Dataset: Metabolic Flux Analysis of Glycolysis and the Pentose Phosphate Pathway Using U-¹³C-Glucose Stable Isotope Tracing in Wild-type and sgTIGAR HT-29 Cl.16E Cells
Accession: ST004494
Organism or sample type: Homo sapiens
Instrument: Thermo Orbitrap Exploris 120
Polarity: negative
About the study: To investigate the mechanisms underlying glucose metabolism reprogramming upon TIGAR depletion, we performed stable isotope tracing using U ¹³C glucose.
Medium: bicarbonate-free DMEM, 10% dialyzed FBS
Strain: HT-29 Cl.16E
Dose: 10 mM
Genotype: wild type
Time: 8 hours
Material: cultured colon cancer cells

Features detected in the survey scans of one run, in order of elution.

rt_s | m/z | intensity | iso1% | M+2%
324 | 311.0384 | 6.5e5 | - | -
324 | 331.0135 | 6.2e5 | 27 | -
324 | 313.0451 | 5.1e5 | - | -
324 | 143.9758 | 5.0e5 | - | -
324 | 314.0484 | 3.3e5 | - | -
324 | 490.0463 | 2.7e5 | - | -
324 | 84.9387 | 2.7e5 | - | -
324 | 407.5690 | 2.5e5 | - | -
324 | 284.0541 | 2.5e5 | - | -
324 | 127.9720 | 2.1e5 | - | -
324 | 492.0533 | 1.9e5 | - | -
324 | 294.9934 | 1.9e5 | - | -
324 | 348.9941 | 1.8e5 | - | -
324 | 115.9207 | 7.9e5 | - | -
324 | 113.0155 | 6.6e5 | - | -
324 | 309.0316 | 5.6e5 | 33 | -
324 | 194.9058 | 5.2e5 | - | -
324 | 125.9653 | 4.1e5 | - | -
324 | 336.0304 | 3.9e5 | - | -
324 | 99.9258 | 3.2e5 | - | -
324 | 337.0339 | 3.2e5 | - | -
324 | 126.9687 | 3.2e5 | - | -
324 | 145.9826 | 2.2e5 | - | -
324 | 349.9975 | 2.0e5 | - | -
324 | 489.0431 | 2.0e5 | - | -
324 | 493.0566 | 1.8e5 | - | -
324 | 307.1147 | 1.2e6 | 13 | -
324 | 333.0203 | 6.5e5 | - | -
324 | 315.0518 | 2.7e5 | - | -
324 | 641.0906 | 1.8e5 | - | -
325 | 130.0874 | 3.5e5 | - | -
325 | 78.9590 | 3.4e5 | - | -
325 | 272.0541 | 2.1e5 | - | -
325 | 154.0122 | 3.3e5 | - | -
325 | 89.0438 | 1.3e6 | - | -
325 | 148.0526 | 1.0e6 | - | -
325 | 236.0153 | 3.9e5 | - | -
325 | 238.0220 | 2.5e5 | - | -
325 | 217.0078 | 6.8e5 | 14 | -
325 | 220.0179 | 4.0e5 | - | -
325 | 219.0146 | 3.7e5 | - | -
325 | 233.0690 | 2.5e5 | 17 | 25
325 | 239.0253 | 2.2e5 | - | -
326 | 655.2816 | 7.1e5 | - | -
326 | 647.2547 | 6.9e5 | 8 | -
326 | 280.1038 | 3.9e5 | 13 | -
326 | 328.0455 | 3.4e5 | 33 | -
326 | 323.0287 | 2.3e5 | - | -
326 | 203.0230 | 2.3e5 | - | -
326 | 644.2446 | 6.8e5 | 18 | 15
326 | 357.1038 | 4.8e5 | - | -
326 | 653.2748 | 3.3e5 | 49 | -
327 | 116.9286 | 6.9e5 | - | -
327 | 310.0770 | 5.3e5 | 11 | -
327 | 154.0622 | 5.0e5 | - | -
327 | 146.9660 | 1.6e6 | - | -
327 | 135.0405 | 1.1e6 | - | -
328 | 243.0623 | 3.8e5 | 12 | -
328 | 199.0555 | 4.7e5 | - | -
328 | 257.0779 | 3.0e5 | 10 | -
329 | 284.0332 | 2.1e5 | - | -
330 | 334.1257 | 7.2e5 | - | -
330 | 387.0262 | 3.1e5 | 12 | -
331 | 190.0632 | 2.1e5 | 14 | -
331 | 116.9286 | 8.2e5 | - | -
331 | 188.0565 | 2.1e5 | - | -
331 | 119.9470 | 1.8e5 | - | -
331 | 305.0231 | 4.0e5 | 11 | -
332 | 194.9059 | 1.2e6 | - | -
332 | 195.9058 | 2.0e5 | - | -
332 | 143.9915 | 5.8e5 | - | -
332 | 176.0474 | 2.5e5 | - | -
332 | 410.9874 | 1.9e5 | - | -
332 | 223.0200 | 2.7e5 | 8 | -
332 | 76.0396 | 2.1e5 | - | -
332 | 73.0295 | 1.4e6 | - | -
332 | 112.0517 | 4.4e5 | - | -
332 | 75.0362 | 2.5e5 | - | -
332 | 74.0329 | 2.4e5 | - | -
333 | 201.0255 | 1.5e6 | - | -
333 | 174.0408 | 1.0e6 | 7 | -
333 | 88.0404 | 3.7e5 | - | -
333 | 203.0231 | 2.5e5 | - | -
334 | 78.9590 | 3.8e5 | - | -
334 | 120.0294 | 1.7e6 | - | -
334 | 121.0328 | 1.4e6 | - | -
334 | 75.0362 | 1.2e6 | - | -
334 | 76.0396 | 9.0e5 | - | -
334 | 74.0329 | 8.1e5 | - | -
334 | 239.1150 | 2.6e5 | - | -
334 | 99.0088 | 6.9e5 | 8 | 29
334 | 191.0193 | 2.3e5 | - | -
335 | 258.0385 | 8.5e5 | 15 | -
335 | 134.8947 | 7.4e5 | - | -
335 | 343.0912 | 6.3e5 | 15 | -
335 | 174.0165 | 5.2e5 | - | -
335 | 171.0064 | 4.2e5 | - | -
335 | 136.8917 | 2.6e5 | - | -
335 | 243.0276 | 2.4e5 | - | -
335 | 201.0255 | 1.6e6 | - | -
335 | 193.0264 | 1.1e6 | - | -
335 | 111.0088 | 9.4e5 | - | -
335 | 195.0331 | 4.0e5 | - | -
335 | 112.0122 | 3.5e5 | - | -
335 | 745.0851 | 3.1e5 | - | -
335 | 192.0231 | 2.6e5 | - | -
335 | 655.0547 | 1.9e5 | - | -
335 | 114.0188 | 1.8e5 | - | -
335 | 640.0964 | 8.8e5 | - | -
335 | 663.0818 | 5.6e5 | - | -
335 | 641.6010 | 2.7e5 | - | -
335 | 970.6353 | 1.9e5 | - | -
335 | 87.0087 | 1.8e5 | - | -
335 | 633.0729 | 1.3e6 | - | -
335 | 639.0929 | 1.2e6 | - | -
335 | 628.0561 | 1.2e6 | 22 | 12
335 | 111.0200 | 7.5e5 | 15 | 37
335 | 719.0431 | 7.0e5 | 49 | 30
335 | 507.0906 | 5.9e5 | - | -
335 | 714.0260 | 4.1e5 | - | -
335 | 697.0950 | 3.9e5 | - | -
335 | 692.0785 | 3.6e5 | - | -
335 | 723.1045 | 3.5e5 | 38 | 43
335 | 305.5437 | 3.2e5 | - | -
335 | 308.0520 | 3.1e5 | - | -
335 | 634.5779 | 2.9e5 | - | -
335 | 712.0194 | 2.7e5 | - | -
335 | 74.0248 | 2.6e5 | - | -
335 | 306.0452 | 2.6e5 | - | -
335 | 120.0315 | 2.3e5 | - | -
335 | 651.0871 | 2.2e5 | 62 | -
335 | 689.0682 | 2.2e5 | - | -
335 | 690.0719 | 2.2e5 | - | -
335 | 632.0699 | 2.1e5 | - | -
335 | 640.5978 | 1.9e5 | - | -
335 | 154.7802 | 1.8e5 | - | -
335 | 234.0287 | 1.8e5 | - | -
336 | 610.0876 | 1.8e6 | - | -
336 | 203.0866 | 1.6e6 | - | -
336 | 101.0244 | 1.4e6 | - | -
336 | 309.0553 | 1.3e6 | 47 | -
336 | 634.0764 | 1.2e6 | - | -
336 | 201.0710 | 9.7e5 | 18 | 22
336 | 635.0793 | 9.1e5 | - | -
336 | 310.0586 | 5.4e5 | 59 | -
336 | 89.0244 | 4.8e5 | - | -
336 | 130.0874 | 4.5e5 | - | -
336 | 305.0417 | 4.5e5 | - | -
336 | 637.5880 | 4.3e5 | - | -
336 | 302.5335 | 4.3e5 | - | -
336 | 499.0640 | 3.3e5 | - | -
336 | 158.9391 | 2.6e5 | - | -
336 | 502.0739 | 2.5e5 | - | -
336 | 635.5809 | 2.5e5 | 51 | -
336 | 620.1542 | 2.3e5 | - | -
336 | 168.9812 | 2.3e5 | - | -
336 | 308.5537 | 2.1e5 | - | -
336 | 174.9884 | 2.0e5 | - | -
336 | 71.2337 | 2.0e5 | - | -
336 | 102.0278 | 7.8e5 | - | -
336 | 306.5469 | 7.3e5 | 29 | -
336 | 168.9894 | 4.7e5 | - | -
336 | 576.1122 | 2.7e5 | - | -
336 | 658.0643 | 2.7e5 | - | -
336 | 290.0653 | 2.5e5 | - | -
336 | 664.0854 | 2.5e5 | - | -
336 | 665.0884 | 2.4e5 | 36 | -
336 | 645.5703 | 2.4e5 | 51 | -
336 | 661.0760 | 2.3e5 | - | -
336 | 216.9846 | 2.1e5 | - | -
336 | 711.0160 | 2.0e5 | - | -
336 | 642.6051 | 1.8e5 | - | -
336 | 958.6393 | 1.8e5 | - | -
336 | 659.0801 | 1.8e5 | - | -
336 | 643.1064 | 1.6e6 | 44 | 12
336 | 172.0008 | 9.2e5 | - | -
336 | 78.9590 | 8.3e5 | - | -
336 | 104.0345 | 7.4e5 | - | -
336 | 196.8949 | 5.7e5 | - | -
336 | 345.0089 | 5.1e5 | - | -
336 | 718.0866 | 3.6e5 | - | -
336 | 180.9000 | 2.4e5 | - | -
336 | 657.0749 | 2.4e5 | - | -
336 | 652.0572 | 2.2e5 | - | -
336 | 116.0255 | 1.9e5 | - | -
336 | 814.1085 | 1.8e5 | - | -
336 | 698.0979 | 1.8e5 | - | -
337 | 145.0143 | 1.1e6 | - | -
337 | 147.0210 | 6.1e5 | - | -
337 | 103.0311 | 5.8e5 | - | -
337 | 105.0379 | 5.8e5 | - | -
337 | 196.0365 | 3.7e5 | - | -
337 | 649.5824 | 2.4e5 | - | -
337 | 194.0298 | 2.1e5 | - | -
337 | 231.0623 | 6.7e5 | - | -
337 | 149.0277 | 3.7e5 | - | -
337 | 150.0310 | 2.7e5 | - | -
337 | 148.0243 | 2.3e5 | - | -
337 | 167.0462 | 2.0e5 | - | -
337 | 740.0676 | 1.8e5 | - | -
337 | 308.0760 | 7.7e5 | - | -
337 | 203.0231 | 2.4e5 | - | -
337 | 306.0693 | 2.4e5 | 27 | -
337 | 759.1795 | 1.9e5 | - | -
338 | 300.0490 | 4.2e5 | 11 | -
338 | 379.0860 | 2.1e5 | 41 | -
338 | 195.9058 | 2.0e5 | 13 | -
338 | 116.9286 | 7.7e5 | - | -
338 | 154.0622 | 2.0e5 | 9 | -
338 | 194.9059 | 1.3e6 | - | -
338 | 318.0611 | 1.0e6 | - | -
338 | 319.0644 | 5.4e5 | - | -
338 | 143.9915 | 5.1e5 | - | -
338 | 305.0232 | 3.5e5 | - | -
338 | 320.0678 | 2.7e5 | - | -
338 | 387.0262 | 2.2e5 | 11 | -
339 | 116.9725 | 2.4e5 | - | -
339 | 146.9660 | 1.7e6 | - | -
340 | 149.0366 | 9.9e5 | - | -
340 | 131.0261 | 6.7e5 | - | -
340 | 151.0433 | 6.3e5 | - | -
340 | 354.0312 | 2.1e5 | - | -
340 | 360.9707 | 4.7e5 | - | -
340 | 250.0462 | 2.1e5 | - | -
340 | 149.0366 | 1.6e6 | - | -
340 | 131.0261 | 1.1e6 | - | -
340 | 168.0431 | 8.4e5 | 4 | -
340 | 151.0433 | 8.0e5 | - | -
340 | 150.0400 | 5.5e5 | - | -
340 | 133.0328 | 5.4e5 | - | -
340 | 152.0467 | 5.3e5 | - | -
340 | 132.0293 | 3.4e5 | - | -
340 | 282.9578 | 3.4e5 | - | -
340 | 134.0361 | 3.2e5 | - | -
340 | 85.0295 | 2.5e5 | - | -
341 | 193.0264 | 1.2e6 | - | -
341 | 133.0143 | 1.0e6 | 8 | 18
341 | 260.8924 | 2.0e5 | - | -
341 | 168.9812 | 4.1e5 | - | -
341 | 234.0287 | 3.8e5 | - | -
341 | 232.0130 | 3.4e5 | - | -
341 | 136.0074 | 2.3e5 | - | -
341 | 96.9603 | 1.5e6 | - | -
341 | 431.0292 | 1.0e6 | - | -
341 | 202.9690 | 1.0e6 | - | -
341 | 426.0128 | 9.4e5 | 15 | -
341 | 453.0181 | 5.1e5 | - | -
341 | 265.1479 | 2.8e5 | - | -
341 | 550.9951 | 2.4e5 | - | -
341 | 393.1085 | 4.6e5 | - | -
341 | 458.9477 | 2.9e5 | - | -
341 | 308.0832 | 1.9e5 | - | -
342 | 232.9024 | 6.1e5 | - | -
342 | 318.9198 | 4.8e5 | - | -
342 | 521.9834 | 4.2e5 | - | -
342 | 450.8381 | 3.5e5 | - | -
342 | 244.0404 | 3.4e5 | - | -
342 | 300.9093 | 3.0e5 | - | -
342 | 390.9003 | 1.9e6 | - | -
342 | 260.9391 | 6.2e5 | - | -
342 | 804.2178 | 3.5e5 | - | -
342 | 294.9277 | 2.9e5 | - | -
342 | 618.7853 | 2.8e5 | - | -
342 | 518.8448 | 2.6e5 | - | -
342 | 237.9023 | 2.1e5 | - | -
342 | 782.8077 | 1.9e5 | - | -
342 | 201.0709 | 1.2e6 | - | -
342 | 97.9738 | 3.8e5 | - | -
342 | 241.0119 | 3.6e5 | - | -
342 | 420.8681 | 3.5e5 | - | -
342 | 352.8611 | 2.5e5 | - | -
342 | 412.8697 | 1.3e6 | 15 | 21
342 | 296.8948 | 1.2e6 | - | -
342 | 280.0616 | 7.6e5 | - | -
342 | 318.8768 | 7.2e5 | - | -
342 | 586.8540 | 5.7e5 | - | -
342 | 298.8584 | 5.6e5 | - | -
342 | 510.8590 | 5.6e5 | - | -
342 | 534.8049 | 5.3e5 | - | -
342 | 610.7996 | 3.8e5 | - | -
342 | 275.0448 | 3.7e5 | - | -
342 | 554.7791 | 3.3e5 | - | -
342 | 434.8518 | 3.2e5 | - | -
342 | 652.7557 | 3.2e5 | - | -
342 | 345.0089 | 2.7e5 | - | -
342 | 296.8823 | 2.7e5 | - | -
342 | 496.8630 | 2.1e5 | - | -
342 | 607.0340 | 2.0e5 | - | -
342 | 300.8662 | 1.9e5 | - | -
343 | 488.8773 | 1.1e6 | - | -
343 | 397.8897 | 5.5e5 | - | -
343 | 160.9297 | 4.9e5 | - | -
343 | 258.9265 | 3.6e5 | - | -
343 | 804.7899 | 3.0e5 | - | -
343 | 826.7715 | 2.6e5 | - | -
343 | 214.8919 | 2.1e5 | - | -
343 | 732.7219 | 2.1e5 | - | -
343 | 202.9322 | 6.1e5 | - | -
343 | 556.7865 | 3.8e5 | - | -
343 | 654.7636 | 3.7e5 | - | -
343 | 684.8307 | 3.5e5 | - | -
343 | 203.0741 | 3.4e5 | - | -
343 | 74.0248 | 2.8e5 | - | -
343 | 279.9491 | 2.7e5 | - | -
343 | 474.8125 | 2.6e5 | - | -
343 | 330.8794 | 7.0e5 | - | -
343 | 177.9402 | 4.7e5 | - | -
343 | 481.9772 | 2.5e5 | - | -
344 | 336.8874 | 1.6e6 | - | -
344 | 428.8561 | 2.6e5 | - | -
344 | 296.8694 | 1.8e5 | - | -
344 | 458.8098 | 1.8e5 | - | -
344 | 197.8950 | 1.4e6 | 21 | -
344 | 254.9132 | 1.1e6 | - | -
344 | 174.9469 | 8.8e5 | - | -
344 | 608.8361 | 4.0e5 | - | -
344 | 178.9727 | 3.7e5 | - | -
344 | 176.9439 | 3.2e5 | - | -
344 | 88.0404 | 2.8e5 | - | -
344 | 676.7459 | 2.6e5 | - | -
344 | 176.9266 | 2.2e5 | - | -
344 | 774.7228 | 2.0e5 | - | -
344 | 638.8034 | 1.9e5 | - | -
344 | 193.0264 | 9.8e5 | - | -
344 | 706.8124 | 4.4e5 | - | -
344 | 513.8225 | 2.0e5 | - | -
344 | 141.0170 | 1.1e6 | - | -
344 | 202.9323 | 4.9e5 | - | -
344 | 679.8056 | 2.0e5 | - | -
345 | 532.8410 | 1.2e6 | - | -
345 | 234.0286 | 7.9e5 | - | -
345 | 265.1479 | 4.9e5 | - | -
345 | 728.7955 | 3.7e5 | - | -
345 | 179.8844 | 3.2e5 | - | -
345 | 195.0331 | 5.4e5 | - | -
345 | 113.0155 | 3.3e5 | - | -
345 | 112.0122 | 3.3e5 | - | -
345 | 532.8287 | 2.4e5 | - | -
345 | 176.8899 | 1.8e5 | - | -
345 | 111.0088 | 8.6e5 | - | -
345 | 540.0538 | 4.5e5 | - | -
345 | 545.0707 | 4.1e5 | 30 | -
345 | 848.7534 | 2.4e5 | - | -
345 | 188.9533 | 1.8e5 | - | -
345 | 216.9845 | 1.8e5 | - | -
345 | 114.0189 | 1.8e5 | - | -
345 | 434.8641 | 1.7e6 | - | -
345 | 630.8182 | 8.7e5 | - | -
345 | 194.9004 | 8.3e5 | - | -
345 | 198.8932 | 4.6e5 | - | -
345 | 196.0365 | 4.0e5 | - | -
345 | 178.9601 | 2.9e5 | - | -
345 | 173.0091 | 2.0e5 | - | -
346 | 133.0142 | 1.0e6 | - | -
346 | 152.9864 | 6.9e5 | - | -
346 | 750.7773 | 3.7e5 | - | -
346 | 548.8151 | 2.5e5 | - | -
346 | 629.1936 | 1.7e6 | 38 | -
346 | 616.1499 | 1.0e6 | 20 | -
346 | 618.1567 | 9.0e5 | 40 | -
346 | 290.0882 | 8.6e5 | 16 | -
346 | 623.1735 | 6.9e5 | - | -
346 | 627.1868 | 6.1e5 | - | -
346 | 628.1904 | 5.0e5 | - | -
346 | 299.1184 | 4.8e5 | - | -
346 | 322.0445 | 3.5e5 | - | -
347 | 135.0209 | 1.9e6 | - | -
347 | 388.0650 | 1.8e6 | 15 | 4
347 | 141.0170 | 1.4e6 | 5 | -
347 | 115.0037 | 1.4e6 | - | -
347 | 613.1399 | 1.4e6 | 27 | -
347 | 301.1250 | 1.3e6 | - | -
347 | 391.0751 | 1.3e6 | 9 | 5
347 | 397.0951 | 9.9e5 | 41 | -
347 | 622.1702 | 9.8e5 | - | -
347 | 621.1667 | 9.6e5 | - | -
347 | 631.2002 | 6.3e5 | 49 | -
347 | 293.0983 | 5.4e5 | - | -
347 | 620.1633 | 4.2e5 | - | -
347 | 327.0614 | 2.5e5 | - | -
347 | 690.7968 | 1.9e5 | - | -
347 | 137.0276 | 1.5e6 | - | -
347 | 118.0137 | 1.0e6 | - | -
347 | 119.0171 | 1.2e6 | - | -
347 | 71.0139 | 8.2e5 | - | -
347 | 570.7971 | 2.1e5 | - | -
347 | 229.0119 | 1.8e5 | - | -
347 | 641.8087 | 1.8e5 | - | -
347 | 89.0244 | 7.5e5 | - | -
347 | 456.8461 | 7.5e5 | - | -
347 | 652.8003 | 6.2e5 | - | -
347 | 238.9770 | 2.9e5 | - | -
347 | 870.7363 | 2.5e5 | - | -
347 | 433.1060 | 1.9e5 | - | -
347 | 472.8200 | 1.8e5 | - | -
348 | 296.9824 | 2.9e5 | - | -
348 | 141.0170 | 1.5e6 | - | -
348 | 275.0216 | 1.3e6 | 28 | -
348 | 554.8230 | 8.5e5 | - | -
348 | 280.0384 | 8.0e5 | - | -
